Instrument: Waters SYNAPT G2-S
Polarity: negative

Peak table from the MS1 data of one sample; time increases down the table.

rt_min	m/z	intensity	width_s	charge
8.02	763.513	4.2e2	8	-
8.02	535.374	4.2e2	4	-
8.02	317.139	3.9e2	9	-
8.02	546.246	3.9e2	12	-
8.02	273.152	3.4e2	15	-
8.04	361.166	1.8e3	6	-
8.04	636.252	8.8e2	20	-
8.04	808.504	7.8e2	43	-
8.04	570.275	6.7e2	14	-
8.04	285.120	6.2e2	5	-
8.04	387.180	5.0e2	15	-
8.04	171.103	4.1e2	19	-
8.04	618.231	3.3e2	5	-
8.06	353.233	3.3e3	5	-
8.06	473.326	2.1e3	5	-
8.06	337.118	1.9e3	11	-
8.06	379.123	1.1e3	91	-
8.06	421.220	9.1e2	9	-
8.06	341.150	8.8e2	5	-
8.06	660.252	7.8e2	20	-
8.06	765.573	5.1e2	20	-
8.06	728.240	4.9e2	15	-
8.06	405.106	4.6e2	7	-
8.06	829.481	4.0e2	17	-
8.06	815.501	3.6e2	10	-
8.06	724.519	3.6e2	12	-
8.06	268.868	3.4e2	16	-
8.08	568.265	3.1e3	25	-
8.08	315.181	2.6e3	4	-
8.08	583.288	1.3e3	4	-
8.08	487.305	1.3e3	8	-
8.08	337.164	1.0e3	6	-
8.08	926.505	7.7e2	22	-
8.08	790.496	7.4e2	14	-
8.08	437.267	6.5e2	30	-
8.08	473.093	4.0e2	14	-
8.08	952.540	3.7e2	17	-
8.10	501.320	3.5e3	7	-
8.10	435.204	7.0e2	7	-
8.10	800.543	6.2e2	17	1
8.10	249.152	5.7e2	44	-
8.10	870.542	4.5e2	19	-
8.10	319.155	4.4e2	17	-
8.10	947.508	4.0e2	12	-
8.10	656.317	4.0e2	15	-
8.12	333.207	3.5e3	4	1
8.12	419.204	1.6e3	4	-
8.12	395.100	8.0e2	8	-
8.12	750.539	6.8e2	22	-
8.12	342.873	5.7e2	17	-
8.12	717.342	4.6e2	27	-
8.12	518.248	4.3e2	19	-
8.12	614.267	4.1e2	19	-
8.12	355.192	3.3e2	13	-
8.14	856.600	2.6e3	22	-
8.14	291.163	1.9e3	13	1
8.14	163.034	1.5e3	8	-
8.14	274.885	1.1e3	16	-
8.14	951.520	1.0e3	13	1
8.14	927.516	6.7e2	19	-
8.14	816.511	6.6e2	18	1
8.14	922.578	6.5e2	14	1
8.14	186.073	5.2e2	20	-
8.14	303.198	3.5e2	17	-
8.15	832.598	2.7e3	21	-
8.15	592.264	2.0e3	24	-
8.15	689.555	1.3e3	20	-
8.15	351.074	8.6e2	6	-
8.15	377.233	5.7e2	7	-
8.15	509.287	5.2e2	5	-
8.15	818.527	3.9e2	8	-
8.15	264.134	3.7e2	6	-
8.15	662.276	3.6e2	11	-
8.15	736.523	3.5e2	15	-
8.17	609.226	2.4e3	4	1
8.17	827.561	1.9e3	22	-
8.17	463.224	1.2e3	4	-
8.17	898.579	9.4e2	13	-
8.17	745.339	5.1e2	13	-
8.17	751.539	5.0e2	14	-
8.17	778.554	4.7e2	14	-
8.17	646.330	4.4e2	8	-
8.17	828.469	3.8e2	11	-
8.17	751.583	3.5e2	10	-
8.17	241.072	3.4e2	36	-
8.19	463.295	3.3e3	5	-
8.19	898.572	1.0e3	19	-
8.19	206.898	6.9e2	16	-
8.19	535.222	5.7e2	5	-
8.19	880.605	5.0e2	14	-
8.19	118.928	4.9e2	18	-
8.19	566.344	4.3e2	20	-
8.19	830.493	3.8e2	7	-
8.19	423.288	3.6e2	8	-
8.19	200.881	3.5e2	13	-
8.20	223.134	1.7e3	4	-
8.20	263.131	1.5e3	18	-
8.20	351.218	1.3e3	8	-
8.20	364.180	7.7e2	4	-
8.20	596.296	7.2e2	27	-
